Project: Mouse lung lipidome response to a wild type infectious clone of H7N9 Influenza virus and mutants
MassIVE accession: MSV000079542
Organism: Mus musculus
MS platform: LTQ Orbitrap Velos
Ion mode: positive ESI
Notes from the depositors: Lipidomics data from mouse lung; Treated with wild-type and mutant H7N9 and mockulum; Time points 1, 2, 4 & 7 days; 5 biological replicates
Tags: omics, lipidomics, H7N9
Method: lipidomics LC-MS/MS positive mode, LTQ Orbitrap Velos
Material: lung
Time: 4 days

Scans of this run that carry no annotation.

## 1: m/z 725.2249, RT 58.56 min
#m/z (Th)	Abundance
95.0859	77
120.9656	75
146.9812	999
156.9005	44
164.0076	169
184.0746	57
351.8811	41
362.2660	54
411.6985	50
441.2367	74
445.0772	49
494.6817	43
531.9451	44
542.4853	138
579.5310	261
600.5700	84
601.5131	183

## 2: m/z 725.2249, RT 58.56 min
#m/z (Th)	Abundance
361.2869	75
362.2854	97
364.3246	274
365.3004	210
386.4718	21
577.6588	34
578.7115	35
579.6135	121
600.6783	163
601.6116	999
602.5544	26
624.5031	44
627.6561	95
666.5305	123
679.4309	31
680.5382	82
681.5818	283
682.6063	140
706.6667	53
707.7034	140

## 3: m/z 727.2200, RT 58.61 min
#m/z (Th)	Abundance
164.0348	74
358.2132	35
364.3690	308
365.3134	298
366.2345	51
387.2735	45
389.2928	35
390.3705	46
391.1896	102
414.3038	36
419.3874	35
453.4447	64
454.3737	75
458.4035	39
474.5299	31
544.5576	52
552.5938	165
580.6538	81
581.6698	101
585.6895	51
586.7020	268
601.6768	81
602.6754	958
603.5669	350
607.6409	59
628.7783	70
629.6688	214
667.6389	140
668.5105	114
682.1948	65
683.6062	999
684.6034	312
691.8925	42
708.7064	167
709.6047	458
718.6510	61

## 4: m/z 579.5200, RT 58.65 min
#m/z (Th)	Abundance
121.0618	41
123.0510	63
125.0874	30
135.0949	105
136.0577	41
137.0625	65
138.1440	39
139.0683	30
149.0457	75
150.0556	55
151.0774	94
152.1177	35
163.1461	31
164.1630	31
165.1137	51
166.1635	31
221.2202	49
222.1761	54
239.2250	469
240.1929	398
241.1860	125
247.2014	157
248.2287	229
249.2106	101
265.2331	744
266.2406	999
267.2088	304
304.3049	31
313.3071	136
314.2926	177
315.2888	93
321.2733	112
322.2710	222
323.3251	92
504.5600	77
505.5688	104

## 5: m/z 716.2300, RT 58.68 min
#m/z (Th)	Abundance
183.9687	234
283.2823	93
284.2933	55
309.2295	65
310.3289	89
311.3348	42
322.2460	27
339.3121	306
350.2622	30
353.3434	117
364.2092	525
365.0917	25
378.2809	999
385.2523	33
392.3165	145
404.4053	25
405.1169	27
407.2755	33
431.0436	30
431.9231	34
433.3505	29
503.7069	42
506.9264	24
517.6253	24
575.6158	528
586.5460	24
609.3801	48
639.4012	31
640.1968	30
653.5977	94
655.7155	51
658.8202	28
673.5714	29
697.7449	203
698.5745	394
699.5162	133

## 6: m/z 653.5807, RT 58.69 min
#m/z (Th)	Abundance
245.1747	26
263.2192	100
264.3185	81
297.3398	26
311.3264	29
313.2629	120
339.3778	56
341.3203	128
355.2693	719
356.2959	789
369.3966	47
371.3920	41
379.2787	650
380.3015	999
381.3550	68
382.3439	21
387.3250	36
397.3687	46
407.3480	90
408.4150	181
415.3882	41
547.6730	31
548.5250	228
561.6041	22
575.9329	74
576.5880	776
577.3815	21
579.6198	26
590.5393	23
608.5707	83
618.6360	35
635.6045	159
636.5788	158

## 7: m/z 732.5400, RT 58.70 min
#m/z (Th)	Abundance
183.9966	999
339.2459	66
340.3508	107
341.3260	61
364.2605	352
365.2565	549
366.2334	336
367.2758	105
368.2953	178
369.3031	126
392.2815	260
393.2855	475
394.2780	287
591.5824	87
714.5848	348

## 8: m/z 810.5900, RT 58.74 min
#m/z (Th)	Abundance
184.0093	65
627.5905	166
630.6552	21
669.6299	49
750.7417	77
751.5887	999
752.6427	24
792.6917	145

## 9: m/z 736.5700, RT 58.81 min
#m/z (Th)	Abundance
124.9992	34
184.0722	999
185.0759	233
186.0767	110
294.3137	34

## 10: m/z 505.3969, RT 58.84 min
#m/z (Th)	Abundance
263.3286	37
281.1132	94
282.0618	90
283.0855	167
291.2717	47
333.3655	47
341.0481	33
343.1108	78
363.3883	37
364.4108	73
386.3506	33
387.3697	46
391.3702	52
393.3230	59
401.0594	37
403.3791	38
405.3011	47
417.1727	129
424.4825	43
431.7140	69
442.0646	100
444.3861	38
445.4093	177
446.4363	118
447.3850	289
449.3796	48
455.4949	57
459.7071	116
460.3749	301
469.5493	77
477.5557	40
486.4630	75
487.4471	999
488.3833	209
490.1202	32
496.9025	128

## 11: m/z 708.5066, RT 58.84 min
#m/z (Th)	Abundance
184.0722	250
185.0759	60
186.0765	25
439.2010	29
495.2632	607
551.3252	999
607.3878	649
663.4494	165

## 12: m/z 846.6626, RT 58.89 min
#m/z (Th)	Abundance
93.0680	22
95.0850	58
100.1119	28
104.1058	28
109.1011	26
120.9655	204
124.9994	58
140.0556	23
164.0076	192
184.0721	999
192.0333	24
337.0237	22
413.7268	27
422.9541	25
514.0510	25
554.0652	22
622.6804	24
683.5904	74
705.5741	78
